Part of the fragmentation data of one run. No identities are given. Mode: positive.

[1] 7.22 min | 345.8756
328.287   16; 327.273   20; 326.258   100; 310.332   15
309.292   8; 308.291   24; 216.177   4

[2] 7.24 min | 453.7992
437.320   19; 436.325   59; 435.315   29; 434.331   100
418.381   14; 417.306   17; 416.314   46; 390.337   6
380.270   10; 379.309   5

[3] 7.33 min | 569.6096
511.288   7; 510.241   26; 509.268   100; 354.194   5
353.164   13

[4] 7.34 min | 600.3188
532.000   15; 437.119   18; 436.084   66; 410.097   9
369.061   24; 368.073   100; 353.085   14; 352.059   60
305.002   11; 290.017   11

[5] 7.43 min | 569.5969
511.291   5; 510.232   31; 509.254   100; 353.174   15

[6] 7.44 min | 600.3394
540.064   7; 532.096   9; 437.106   18; 436.091   59
411.070   8; 369.035   25; 368.052   100; 353.136   8
352.060   36; 305.027   10

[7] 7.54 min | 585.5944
475.229   22; 474.231   87; 472.147   13; 471.197   33
470.171   100; 401.212   15; 362.220   19; 361.171   71
357.045   19; 205.131   19

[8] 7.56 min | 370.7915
354.219   5; 353.299   20; 352.305   100; 351.281   6
334.319   11; 282.279   6

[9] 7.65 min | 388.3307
371.281   17; 370.279   89; 369.332   14; 368.342   26
353.303   31; 352.272   100; 326.270   8; 314.290   13

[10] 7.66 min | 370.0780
353.270   18; 352.303   55; 351.316   25; 350.292   100
334.335   5; 296.274   5

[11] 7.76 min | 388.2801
371.275   21; 370.317   97; 369.300   27; 368.291   72
353.308   27; 352.317   100; 350.337   8; 326.242   6
315.230   7; 314.245   23

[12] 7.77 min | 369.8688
353.313   5; 352.290   30; 351.301   29; 350.287   100
334.268   4; 308.304   5

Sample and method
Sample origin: Fungi
Instrument: amaZon X
Preparation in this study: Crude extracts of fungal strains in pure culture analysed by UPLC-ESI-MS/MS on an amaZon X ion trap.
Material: crude extract of pure fungal culture
Setting: root endosphere isolate
Method: UPLC-ESI-MS/MS, amaZon X
Title: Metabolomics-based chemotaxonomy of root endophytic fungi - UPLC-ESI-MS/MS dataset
